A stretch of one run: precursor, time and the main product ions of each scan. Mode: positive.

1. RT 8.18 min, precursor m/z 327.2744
DOMINANT (over 50%): 95.0165
MAJOR (20 to 50%): 77.0060 327.2781
MINOR (5 to 20%): 118.0321
TRACE (up to 5%): 81.0708 83.0864 95.0866 97.1021 109.1018 161.0999 309.2616 312.0970 312.1279

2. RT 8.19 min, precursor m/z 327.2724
DOMINANT (over 50%): 95.0165
MAJOR (20 to 50%): 77.0061 327.2767
MINOR (5 to 20%): 118.0322
TRACE (up to 5%): 78.0303 81.0705 83.0861 95.0861 97.1017 109.1015 309.2608 312.1017 312.1322

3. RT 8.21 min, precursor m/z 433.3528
DOMINANT (over 50%): 171.0141
MAJOR (20 to 50%): 153.0036 197.0661 433.3542
MINOR (5 to 20%): 155.0189 179.0558 392.1914
TRACE (up to 5%): 78.0243 78.0282 137.0092 194.0306 220.0825 312.0140 312.0922 312.1234 391.3075 407.3047 415.3381

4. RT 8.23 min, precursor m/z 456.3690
DOMINANT (over 50%): 171.0140
MAJOR (20 to 50%): 153.0035 197.0661 433.3530
MINOR (5 to 20%): 137.0087 155.0191 179.0555
TRACE (up to 5%): 194.0301 391.3060 415.3426

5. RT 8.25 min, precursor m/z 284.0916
DOMINANT (over 50%): 284.0918
MINOR (5 to 20%): 78.0260 78.0297 243.1362
TRACE (up to 5%): 107.0865 137.1579 228.1026

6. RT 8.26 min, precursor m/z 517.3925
DOMINANT (over 50%): 214.9860 229.0016 517.3919
MINOR (5 to 20%): 78.0251 78.0289 197.0122 198.9918 213.0067 225.0441 230.9808 239.0589 241.0373 247.0126 248.9926 255.0537 257.0332 312.0948 312.1266
TRACE (up to 5%): 221.8190 232.9972 280.2485 312.0595

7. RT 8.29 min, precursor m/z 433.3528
DOMINANT (over 50%): 171.0141
MAJOR (20 to 50%): 153.0034 197.0661 433.3535
MINOR (5 to 20%): 155.0190 179.0555 312.0210
TRACE (up to 5%): 78.0026 78.0063 105.8812 137.0086 149.0238 194.0301 282.9673 311.9893 312.0505 415.3464 422.3773

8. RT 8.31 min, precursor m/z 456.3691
DOMINANT (over 50%): 171.0141
MAJOR (20 to 50%): 153.0036 179.0556 197.0663 433.3533
MINOR (5 to 20%): 155.0192
TRACE (up to 5%): 137.0087 194.0303 391.3059 415.3425

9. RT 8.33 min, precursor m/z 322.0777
DOMINANT (over 50%): 299.0620
MINOR (5 to 20%): 281.0523 283.0297
TRACE (up to 5%): 78.0201 78.0243 78.0280 95.0860 97.1020 265.0177 312.0389 312.0764 312.1080 312.1377

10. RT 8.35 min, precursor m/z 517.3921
DOMINANT (over 50%): 229.0016 517.3929
MAJOR (20 to 50%): 213.0073 214.9858 257.0326
MINOR (5 to 20%): 78.0253 197.0118 198.9913 230.9811 232.9975 239.0579 241.0388 247.0126 255.0540 312.0646 312.0967
TRACE (up to 5%): 78.0213 225.0427 248.9921 252.0163 312.1257 393.4308

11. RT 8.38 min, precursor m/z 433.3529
DOMINANT (over 50%): 171.0141 197.0661
MAJOR (20 to 50%): 153.0037 433.3530
MINOR (5 to 20%): 137.0085 155.0193 179.0551 312.0983
TRACE (up to 5%): 78.0165 78.0212 78.0253 149.0234 194.0301 220.0820 312.0640 312.1274 391.2984 392.1531

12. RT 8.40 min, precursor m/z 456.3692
DOMINANT (over 50%): 171.0141
MAJOR (20 to 50%): 153.0035 197.0661 433.3530
MINOR (5 to 20%): 155.0191 179.0556
TRACE (up to 5%): 137.0084 194.0302 220.0823 391.3057 415.3420

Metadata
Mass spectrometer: Q Exactive
Run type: pooled QC
Data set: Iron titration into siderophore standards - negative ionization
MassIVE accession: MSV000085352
